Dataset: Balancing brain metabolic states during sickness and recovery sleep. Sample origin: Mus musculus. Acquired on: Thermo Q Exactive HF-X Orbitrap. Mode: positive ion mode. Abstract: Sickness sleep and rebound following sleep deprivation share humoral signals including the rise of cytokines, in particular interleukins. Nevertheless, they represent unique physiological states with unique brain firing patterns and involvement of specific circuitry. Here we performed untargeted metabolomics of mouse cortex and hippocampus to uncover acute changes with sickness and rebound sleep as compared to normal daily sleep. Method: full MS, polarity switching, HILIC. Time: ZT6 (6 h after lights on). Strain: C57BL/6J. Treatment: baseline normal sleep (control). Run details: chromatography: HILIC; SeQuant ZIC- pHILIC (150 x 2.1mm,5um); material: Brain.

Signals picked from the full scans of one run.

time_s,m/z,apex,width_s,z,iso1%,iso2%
169,157.0608,2.4e5,19,-,-,-
170,136.0216,1.9e6,37,-,-,-
170,488.3940,1.5e6,57,-,-,-
170,86.0600,1.3e6,49,-,-,-
170,195.1226,1.1e6,36,-,-,-
170,99.0746,6.5e5,13,-,-,-
170,118.0651,5.8e5,16,-,-,-
170,82.0651,5.8e5,13,-,-,-
170,239.1484,5.1e5,27,-,-,-
170,162.1025,4.6e5,12,-,-,-
170,119.0604,4.6e5,9,-,-,-
170,150.0662,4.6e5,17,-,-,-
170,191.0856,4.3e5,33,-,-,-
170,73.0648,4.1e5,77,-,-,-
170,168.1131,3.9e5,13,-,-,-
170,262.1435,3.6e5,13,-,-,-
170,300.2013,3.5e5,17,-,-,-
170,130.0651,3.0e5,10,-,-,-
170,96.0807,2.6e5,7,-,-,-
170,245.1143,2.6e5,10,-,-,-
171,203.1037,5.4e5,18,-,-,-
171,127.1059,3.4e5,8,-,-,-
171,256.1752,3.3e5,25,-,-,-
171,111.0746,3.2e5,18,-,-,-
171,245.1507,3.0e5,10,-,-,-
171,117.0910,2.7e5,66,-,-,-
171,270.1459,2.5e5,16,-,-,-
171,133.0760,2.4e5,15,-,-,-
171,221.1508,2.1e5,19,-,-,-
171,99.0804,1.5e5,18,-,-,-
172,107.0603,8.6e5,12,-,-,-
172,123.0917,6.7e5,15,-,-,-
172,216.1243,6.1e5,15,-,-,-
172,153.0770,5.5e5,16,-,-,-
172,214.1086,4.6e5,8,-,-,-
172,205.1083,3.2e5,13,-,-,-
172,328.2559,2.9e5,46,-,-,-
172,135.0916,2.3e5,15,-,-,-
172,247.1299,2.3e5,13,-,-,-
172,93.0447,1.9e5,10,-,-,-
173,87.0553,1.4e6,10,-,-,-
173,188.0930,1.3e6,16,-,-,-
173,202.1090,1.1e6,13,-,-,-
173,94.0651,1.0e6,22,-,-,-
173,204.1243,9.5e5,15,-,-,-
173,231.1351,6.7e5,16,-,-,-
173,189.1134,6.7e5,13,-,-,-
173,144.0767,5.6e5,12,-,-,-
173,205.1195,4.9e5,13,-,-,-
173,160.0868,4.3e5,12,-,-,-
173,209.1032,4.2e5,24,-,-,-
173,102.0662,4.1e5,20,-,-,-
173,233.1507,4.0e5,20,-,-,-
173,174.0775,3.8e5,15,-,-,-
173,116.0818,3.8e5,11,-,-,-
173,72.0807,3.6e5,17,-,-,-
173,90.0550,3.5e5,22,-,-,-
173,258.1460,3.2e5,8,-,-,-
173,72.0682,2.8e5,17,-,-,-
173,143.0815,2.6e5,21,-,-,-
173,664.4563,2.6e5,40,-,-,-
173,313.1192,2.6e5,15,-,-,-
173,180.1130,2.4e5,11,-,-,-
173,648.4615,2.3e5,34,-,-,-
173,196.1555,2.3e5,21,-,-,-
173,182.0923,2.1e5,19,-,-,-
173,168.0767,2.1e5,22,-,-,-
173,182.1037,1.7e5,16,-,-,-
173,157.0971,1.2e5,17,-,-,-
174,176.0931,3.1e6,9,-,-,-
174,138.1026,3.0e6,10,1,6,-
174,125.0822,2.9e6,16,-,-,-
174,81.0447,2.6e6,10,-,-,-
174,190.1087,2.5e6,10,-,-,-
174,178.1087,2.4e6,13,-,-,-
174,99.0916,2.2e6,12,-,-,-
174,109.0760,2.0e6,15,-,-,-
174,139.0978,2.0e6,13,-,-,-
174,164.0931,2.0e6,9,-,-,-
174,115.0866,1.9e6,13,-,-,-
174,95.0604,1.8e6,10,-,-,-
174,192.1242,1.7e6,10,-,-,-
174,161.0821,1.5e6,15,-,-,-
174,142.0975,1.5e6,10,-,-,-
174,115.0502,1.5e6,13,-,-,-
174,175.0978,1.5e6,9,-,-,-
174,148.0869,1.4e6,15,-,-,-
174,100.0631,1.4e6,12,-,-,-
174,123.0665,1.4e6,15,-,-,-
174,177.1135,1.4e6,18,1,12,-
174,152.0818,1.4e6,24,-,-,-
174,167.0927,1.3e6,21,-,-,-
174,150.1026,1.3e6,10,-,-,-
174,108.0556,1.3e6,13,-,-,-
174,100.0756,1.3e6,38,-,-,-
174,179.0927,1.3e6,22,-,-,-
174,138.0662,1.2e6,9,-,-,-
174,154.0975,1.2e6,20,-,-,-
174,181.1083,1.2e6,13,-,-,-
174,134.0712,1.1e6,18,-,-,-
174,127.0866,1.1e6,20,-,-,-
174,114.1025,1.1e6,13,-,-,-
174,126.0662,1.1e6,10,-,-,-
174,180.1243,1.0e6,13,-,-,-
174,114.0662,1.0e6,24,-,-,-
174,167.1291,1.0e6,13,-,-,-
174,135.0665,9.9e5,21,-,-,-
174,140.1182,9.8e5,13,-,-,-
174,165.0771,9.6e5,13,-,-,-
174,229.1195,9.5e5,8,-,-,-
174,89.0709,9.4e5,15,-,-,-
174,121.0760,9.3e5,12,-,-,-
174,117.0658,8.9e5,22,-,-,-
174,152.1182,8.8e5,13,-,-,-
174,194.1399,8.8e5,13,-,-,-
174,100.0869,8.6e5,17,-,-,-
174,130.0975,7.8e5,24,-,-,-
174,100.0505,7.5e5,13,-,-,-
174,179.1291,7.4e5,21,-,-,-
174,155.0927,7.0e5,9,-,-,-
174,111.0553,7.0e5,22,-,-,-
174,155.1291,6.9e5,13,-,-,-
174,120.0556,6.7e5,9,-,-,-
174,206.1399,6.6e5,11,-,-,-
174,169.1084,6.5e5,12,-,-,-
174,193.1084,6.1e5,24,-,-,-
174,241.1193,6.1e5,6,-,-,-
174,96.0556,6.0e5,11,-,-,-
174,190.0973,5.9e5,9,-,-,-
174,220.1193,5.7e5,9,-,-,-
174,113.1072,5.5e5,13,-,-,-
174,200.0931,5.2e5,13,-,-,-
174,183.1241,5.2e5,8,-,-,-
174,164.1182,5.0e5,10,-,-,-
174,177.0770,4.7e5,9,-,-,-
174,156.0768,4.7e5,18,-,-,-
174,218.1399,4.6e5,8,-,-,-
174,142.0611,4.5e5,10,-,-,-
174,172.0716,4.4e5,21,-,-,-
174,156.1132,4.4e5,9,-,-,-
174,183.0877,4.3e5,11,-,-,-
174,242.1147,4.3e5,9,-,-,-
174,191.0928,4.3e5,24,-,-,-
174,169.1447,4.2e5,9,-,-,-
174,146.0713,4.2e5,7,-,-,-
174,227.1038,4.1e5,12,-,-,-
174,129.0658,4.0e5,26,-,-,-
174,218.1035,3.9e5,8,-,-,-
174,158.0924,3.9e5,9,-,-,-
174,164.0818,3.8e5,8,-,-,-
174,152.0931,3.8e5,8,-,-,-
174,192.0880,3.8e5,9,-,-,-
174,256.1302,3.7e5,9,-,-,-
174,150.0774,3.4e5,12,-,-,-
174,180.0879,3.2e5,16,-,-,-
174,72.0444,3.1e5,17,-,-,-
174,169.0720,3.1e5,16,-,-,-
174,69.0447,3.1e5,17,-,-,-
174,197.1033,3.0e5,8,-,-,-
174,154.1338,2.9e5,13,-,-,-
174,196.1192,2.8e5,11,-,-,-
174,232.1191,2.8e5,15,-,-,-
174,121.0636,2.7e5,11,-,-,-
174,272.1503,2.6e5,22,-,-,-
174,171.1239,2.1e5,18,-,-,-
174,222.0984,2.0e5,10,-,-,-
174,100.0392,1.9e5,8,-,-,-
174,96.0444,1.7e5,19,-,-,-
174,197.1397,1.7e5,6,-,-,-
174,201.0885,1.5e5,12,-,-,-
174,254.1397,1.4e5,9,-,-,-
175,207.1240,1.6e6,29,-,-,-
175,230.1399,9.2e5,25,-,-,-
175,313.1753,8.8e5,22,-,-,-
175,206.1036,6.8e5,16,-,-,-
175,219.1351,6.7e5,19,-,-,-
175,208.1079,5.5e5,29,-,-,-
175,178.9862,5.4e5,31,-,-,-
175,213.1134,4.7e5,18,-,-,-
175,168.1229,4.1e5,16,-,-,-
175,226.2164,3.0e5,10,-,-,-
175,257.1498,2.4e5,20,-,-,-
175,273.1342,1.9e5,10,-,-,-
175,518.4316,1.9e5,39,-,-,-
175,255.1347,1.8e5,16,-,-,-
176,210.0793,2.9e6,8,-,-,-
176,106.0862,2.7e6,7,-,-,-
176,242.2839,2.2e6,6,-,-,-
176,104.1069,8.7e5,10,-,-,-
176,193.1335,8.6e5,30,-,-,-
176,545.4599,6.7e5,43,-,-,-
176,193.0019,6.1e5,21,-,-,-
176,230.2476,5.2e5,8,-,-,-
176,141.0771,4.9e5,25,-,-,-
176,383.3150,4.7e5,187,-,-,-
176,365.2067,2.9e5,46,-,-,-
176,108.0443,2.1e5,35,-,-,-
178,310.1774,3.3e6,4,-,-,-
178,228.1232,1.6e6,7,-,-,-
178,217.1195,1.2e6,20,-,-,-
178,125.0839,8.5e5,15,-,-,-
178,244.2270,7.1e5,6,-,-,-
178,119.0815,6.9e5,22,-,-,-
178,231.1238,5.9e5,8,-,-,-
178,419.3151,4.7e5,24,-,-,-
178,74.0964,4.5e5,19,-,-,-
178,97.0648,4.5e5,23,-,-,-
178,447.3463,3.3e5,7,-,-,-
178,135.0800,3.2e5,13,-,-,-
179,201.3467,3.4e6,3,-,-,-
179,203.0182,3.4e6,4,-,-,-
179,85.0647,3.2e6,4,-,-,-
179,202.1680,3.2e6,4,-,-,-
179,146.1175,3.1e6,4,-,-,-
179,378.0707,2.6e6,4,-,-,-
179,361.0443,2.5e6,4,-,-,-
179,184.1696,1.9e6,6,-,-,-
179,187.0965,1.6e6,6,-,-,-
179,126.0743,1.4e6,3,-,-,-
179,343.2950,1.3e6,3,-,-,-
179,310.2220,9.1e5,4,-,-,-
179,95.0855,8.8e5,6,-,-,-
179,142.1224,8.6e5,4,-,-,-
179,170.1174,7.8e5,6,-,-,-
179,374.1932,7.1e5,4,-,-,-
179,85.0633,6.5e5,4,-,-,-
179,81.0699,5.7e5,7,-,-,-
179,116.1070,5.0e5,12,-,-,-
179,176.0553,4.2e5,8,-,-,-
179,141.0657,4.0e5,11,-,-,-
180,147.0659,1.3e6,12,-,-,-
180,188.1282,8.6e5,6,-,-,-
180,246.1870,8.4e5,7,-,-,-
180,200.1645,4.4e5,17,-,-,-
180,214.2524,3.9e5,6,-,-,-
180,198.1123,3.8e5,6,-,-,-
180,226.1076,3.7e5,17,-,-,-
180,93.0699,2.9e5,6,-,-,-
180,167.0815,2.8e5,18,-,-,-
181,202.1876,2.2e6,7,-,-,-
181,158.0812,4.3e5,6,-,-,-
182,122.0811,1.9e6,14,-,-,-
182,212.0881,3.8e5,6,-,-,-
182,328.2559,2.7e5,90,-,-,-
182,293.1226,1.8e5,5,-,-,-
182,451.3177,1.8e5,16,-,-,-
182,256.2632,1.3e5,41,-,-,-
182,174.1600,1.3e5,23,-,-,-
183,196.1180,1.9e6,6,-,-,-
183,415.2111,2.4e5,22,-,-,-
183,99.0440,1.7e5,207,-,-,-
183,215.0942,1.7e5,6,-,-,-
183,123.0804,1.7e5,7,-,-,-
183,143.0815,1.3e5,19,-,-,-
183,156.9907,1.3e5,33,-,-,-
184,202.1756,1.1e6,5,-,-,-
184,174.1125,1.5e5,16,-,-,-
184,432.2377,1.5e5,18,-,-,-
184,176.9712,1.4e5,24,-,-,-
184,69.0699,1.3e5,17,-,-,-
184,136.1121,1.3e5,64,-,-,-
184,127.0502,1.3e5,6,-,-,-
184,180.9816,1.2e5,35,-,-,-
185,103.0866,7.2e5,8,-,-,-
185,76.0393,4.0e5,6,-,-,-
185,87.0441,2.6e5,10,-,-,-
185,341.3047,1.4e5,24,-,-,-
185,376.3417,1.4e5,24,-,-,-
185,159.1573,1.3e5,32,-,-,-
187,212.1198,3.4e5,28,-,-,-
187,228.1957,1.8e5,67,-,-,-
188,111.0917,3.3e5,13,-,-,-
188,209.1283,1.4e5,13,-,-,-
189,356.2872,2.8e5,99,-,-,-
189,113.0960,2.1e5,89,-,-,-
189,256.1752,1.7e5,52,-,-,-
190,175.0979,1.2e5,9,-,-,-
191,122.0811,1.7e6,8,-,-,-
192,902.8163,2.5e5,84,1,66,-
195,110.0713,1.1e6,5,-,-,-
195,212.0891,4.5e5,23,-,-,-
195,128.1184,2.3e5,5,-,-,-
196,159.0652,3.9e5,80,-,-,-
196,437.1647,1.3e5,16,-,-,-
197,171.1491,2.6e5,79,-,-,-
197,121.0859,1.8e5,107,-,-,-
197,602.4620,1.7e5,96,-,-,-
198,458.2225,2.1e5,9,-,-,-
199,337.1489,3.0e6,9,1,14,-
199,355.1595,2.2e6,10,1,13,-
199,86.0600,1.1e6,14,-,-,-
199,372.1860,5.4e5,11,1,18,-
199,377.1413,3.3e5,10,-,-,-
199,363.1454,1.8e5,9,-,-,-
200,219.0862,9.6e5,11,1,10,-
200,663.4528,3.9e5,189,-,-,-
200,339.3446,3.1e5,203,-,-,-
200,213.1006,1.3e5,8,-,-,-
201,112.0869,1.3e6,6,-,-,-
201,91.0542,8.8e5,243,-,-,-
201,122.0713,8.5e5,6,-,-,-
201,151.0980,5.7e5,6,-,-,-
201,163.0978,4.3e5,6,-,-,-
201,136.0869,3.9e5,6,-,-,-
201,149.1172,3.8e5,259,-,-,-
201,167.0927,2.5e5,9,-,-,-
201,179.0928,2.2e5,5,-,-,-
201,123.0665,2.1e5,14,-,-,-
201,176.0929,2.0e5,5,-,-,-
201,192.1238,1.8e5,5,-,-,-
201,164.0932,1.4e5,9,-,-,-
201,178.0580,1.4e5,68,-,-,-
201,202.1082,1.2e5,10,-,-,-
203,85.0760,2.3e6,5,-,-,-
203,98.0713,2.1e6,5,-,-,-
203,83.0603,1.8e6,9,-,-,-
203,122.0811,1.6e6,22,-,-,-
203,110.0713,9.0e5,5,-,-,-
203,84.0556,7.1e5,11,-,-,-
203,97.0760,7.0e5,6,-,-,-
203,137.0822,4.2e5,6,-,-,-
203,81.0447,2.7e5,9,-,-,-
203,138.1025,2.1e5,10,-,-,-
203,139.0978,2.0e5,9,-,-,-
203,165.0771,1.6e5,10,-,-,-
203,142.0975,1.5e5,9,-,-,-
203,117.0658,1.3e5,16,-,-,-
204,212.1009,5.0e5,82,-,-,-
204,102.0662,1.7e5,32,-,-,-
205,535.1782,1.5e5,14,-,-,-
206,97.0648,2.6e5,101,-,-,-
206,320.2428,2.2e5,21,-,-,-
208,103.0866,7.7e5,13,-,-,-
208,396.0815,5.2e5,17,1,13,-
208,150.1125,3.0e5,18,-,-,-
208,212.1040,1.6e5,24,-,-,-
209,190.0498,7.1e5,101,-,-,-
209,172.2059,7.0e5,13,-,-,-
211,379.0549,3.5e5,18,-,-,-
211,212.0700,3.0e5,15,-,-,-
212,86.0600,1.2e6,15,-,-,-
212,391.9600,1.8e5,84,-,-,-
214,99.0804,1.6e5,95,-,-,-
215,212.0901,3.9e5,16,-,-,-
215,664.4561,2.0e5,136,-,-,-
216,241.2034,1.4e5,21,-,-,-
216,473.2224,1.3e5,11,-,-,-
217,105.0698,1.4e5,27,-,-,-
221,111.0804,4.6e5,124,-,-,-
221,253.1279,3.2e5,15,-,-,-
221,247.1149,1.7e5,17,-,-,-
222,189.1120,2.6e5,15,-,-,-
222,171.1016,2.2e5,24,-,-,-
223,98.0713,1.2e6,5,-,-,-
223,112.0869,6.3e5,9,-,-,-
223,110.0713,5.0e5,9,-,-,-
223,122.0713,4.4e5,5,-,-,-
223,137.0821,3.3e5,9,-,-,-
223,123.0665,2.9e5,11,-,-,-
223,179.0927,2.4e5,9,-,-,-
223,156.0767,1.4e5,14,-,-,-
223,128.0818,1.3e5,14,-,-,-
223,154.0974,1.2e5,15,-,-,-
224,85.0760,1.5e6,5,-,-,-
224,103.0866,4.2e5,5,-,-,-
224,97.0760,2.9e5,6,-,-,-
224,115.0866,1.2e5,8,-,-,-
226,252.1075,4.8e5,14,-,-,-
228,118.0862,3.4e6,14,-,-,-
228,234.0970,2.3e5,13,-,-,-
229,122.0811,1.4e6,11,1,5,-
229,250.9876,1.3e5,84,-,-,-
231,136.0216,1.2e6,11,-,-,-
232,241.0582,4.1e5,17,-,-,-
232,159.0764,3.7e5,17,-,-,-
233,212.0694,3.1e5,11,-,-,-
234,139.0754,1.8e5,152,-,-,-
234,263.0401,1.2e5,14,-,-,-
236,124.0969,1.7e6,6,-,-,-
236,401.1203,1.3e5,18,-,-,-
238,73.0647,4.2e5,467,-,-,-
238,419.1308,3.6e5,17,-,-,-
238,212.1195,3.3e5,8,-,-,-
239,118.0862,3.3e6,38,-,-,-
239,132.1019,1.4e6,7,-,-,-
240,212.0891,3.8e5,44,-,-,-
241,122.0812,1.3e6,15,-,-,-
245,268.1037,2.2e5,11,-,-,-
245,215.0942,1.7e5,84,-,-,-
245,165.1274,1.3e5,79,-,-,-
246,212.0985,1.0e6,5,-,-,-
246,212.1021,4.2e5,7,-,-,-
246,313.9828,1.9e5,84,-,-,-
248,235.1691,1.8e5,304,-,-,-
250,112.0869,6.6e5,6,-,-,-
250,110.0713,4.9e5,5,-,-,-
250,122.0713,4.5e5,5,-,-,-
250,111.0916,2.4e5,9,-,-,-
252,85.0760,1.5e6,5,-,-,-
252,172.2059,1.1e6,14,1,11,-
